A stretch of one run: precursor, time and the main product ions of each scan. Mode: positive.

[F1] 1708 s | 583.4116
221.1533:102
256.1522:63
375.2666:91
447.8454:71
491.3512:303
491.3853:86
547.3932:165
565.4014:999
565.4380:93
566.4045:158

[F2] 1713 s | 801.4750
335.2184:68
391.2832:91
489.2447:999
490.2484:227
521.2347:130
521.3070:249
522.3105:69
537.3016:37
553.2969:376
554.3008:109

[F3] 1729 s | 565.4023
203.1427:172
265.1938:58
277.1935:70
357.2569:145
375.2664:143
485.3399:72
491.3316:57
509.3409:95
547.3915:999
548.3954:158

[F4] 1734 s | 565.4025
203.1428:179
357.2563:117
375.2682:144
385.2894:60
391.2831:107
447.8582:69
485.3401:66
509.3417:124
547.3920:999
548.3948:158

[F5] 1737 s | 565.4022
152.9900:57
190.2395:59
203.1426:177
256.2024:84
357.2577:118
373.7313:57
375.2673:175
447.8527:98
547.3919:999
548.3963:196

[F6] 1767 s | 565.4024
203.1429:87
329.0292:54
331.2457:48
357.2566:74
375.2662:82
447.8454:64
485.3430:62
507.3640:49
509.3420:85
547.3917:999

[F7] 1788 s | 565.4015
203.1427:229
293.0974:75
293.2270:95
329.0200:103
357.2553:174
375.2670:153
447.8367:106
499.1863:82
547.3911:999
548.3938:252

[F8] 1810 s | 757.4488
395.1676:33
489.2446:36
493.2759:999
494.2794:270
503.2252:39
504.2286:37
505.2393:942
506.2432:225
595.3934:30
647.3734:78

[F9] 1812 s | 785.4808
391.2847:12
489.2447:999
490.2484:237
519.2910:41
537.3022:383
538.3051:79
623.4316:20
644.8962:11
767.4672:96
768.4692:43

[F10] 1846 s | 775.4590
303.1561:48
423.1614:28
495.2915:999
496.2950:230
521.2341:597
522.2377:150
613.4063:35
663.3691:30
677.3849:59
678.3881:18

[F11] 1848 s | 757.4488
489.2448:387
490.2478:84
493.2758:999
494.2794:255
505.2392:695
506.2426:153
509.2704:120
595.3953:42
647.3380:67
648.3430:30

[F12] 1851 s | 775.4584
303.1559:45
423.1616:29
495.2914:999
496.2948:208
521.2339:601
522.2377:129
613.4060:29
663.3685:37
677.3853:64
678.3875:19

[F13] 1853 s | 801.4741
303.1560:72
463.1930:36
521.2346:844
521.3066:999
522.2379:185
522.3101:236
639.4218:40
703.4004:41
729.4172:39
743.4308:61

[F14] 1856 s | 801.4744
303.1559:80
463.1924:48
521.2345:845
521.3066:999
522.2377:197
522.3101:234
639.4200:36
703.3997:35
729.4135:30
743.4319:59

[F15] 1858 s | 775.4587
303.1557:39
391.2837:31
423.1617:28
495.2915:999
496.2947:202
521.2343:622
522.2380:137
613.4028:39
644.9186:29
677.3827:61

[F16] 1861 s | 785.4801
489.2443:999
490.2480:224
490.3105:11
519.2926:11
537.3014:458
538.3051:110
605.4135:10
623.4247:18
767.4662:12

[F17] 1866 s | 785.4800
489.2447:999
489.7178:11
490.2482:211
537.3015:495
538.3051:120
623.4265:20
767.4683:10

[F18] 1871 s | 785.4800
489.2446:999
489.7171:11
490.2482:224
490.3119:10
537.3014:525
538.3051:125
623.4257:20
767.4681:16

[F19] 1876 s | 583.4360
473.3764:181
491.3515:34
491.3867:670
492.3906:48
509.3973:176
513.3556:31
527.4071:36
547.4131:53
565.4229:999
566.4260:49

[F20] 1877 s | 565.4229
251.1788:31
391.2850:36
447.8436:38
472.9902:38
473.3759:507
474.3802:33
491.3865:999
509.3971:305
529.4004:62
547.4127:146

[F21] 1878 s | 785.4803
489.2442:999
489.7204:12
490.2479:256
491.2506:34
537.3011:520
538.3047:148
539.3078:19
623.4256:19
624.4293:10
767.4673:17

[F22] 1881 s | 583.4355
337.2733:41
473.3770:192
491.3871:667
492.3900:83
509.3974:171
513.3556:40
527.4082:34
547.4135:53
565.4233:999
566.4266:77

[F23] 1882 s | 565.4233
199.0423:59
256.0548:60
293.1439:51
335.6911:52
447.8414:58
473.3772:467
491.3871:999
492.3882:57
509.3977:304
547.4127:175

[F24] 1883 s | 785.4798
489.2445:999
489.7185:12
490.2481:253
491.2511:41
537.3016:486
538.3048:139
539.3074:24
623.4266:22
767.4665:17

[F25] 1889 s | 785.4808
489.2451:999
490.2486:265
491.2513:42
537.3024:513
538.3053:150
539.3082:25
623.4262:20
624.4310:11
644.8953:12
767.4688:14

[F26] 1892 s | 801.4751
303.1563:27
447.8423:26
521.2349:552
521.3070:999
522.2379:129
522.3105:252
639.4210:35
644.8953:28
689.3792:27
703.4008:61

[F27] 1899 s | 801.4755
256.2300:50
323.3417:50
329.0269:52
391.2834:61
447.8420:74
521.2348:538
521.3073:999
522.2386:96
522.3106:212
644.8956:64

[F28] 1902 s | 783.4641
317.2082:57
489.2446:999
489.7147:12
490.2480:230
535.2862:323
536.2896:83
621.4130:25
644.9200:12

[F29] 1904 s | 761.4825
256.1190:46
447.8446:36
495.2911:125
496.2948:194
505.2388:161
506.2429:252
507.2425:34
581.4181:999
599.4316:85
644.8947:51

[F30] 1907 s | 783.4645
317.2075:38
488.7693:11
489.2444:999
489.7158:13
490.2480:249
535.2860:369
536.2896:82
621.4105:19
622.4130:12
644.9090:14

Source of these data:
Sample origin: Cladophora sp.
Acquired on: LTQ Orbitrap
Preparation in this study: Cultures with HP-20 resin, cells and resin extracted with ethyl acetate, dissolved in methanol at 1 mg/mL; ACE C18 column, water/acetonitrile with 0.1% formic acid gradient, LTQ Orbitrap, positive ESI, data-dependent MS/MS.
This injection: extract: ethyl acetate; material: seaweed tissue extract
Dataset: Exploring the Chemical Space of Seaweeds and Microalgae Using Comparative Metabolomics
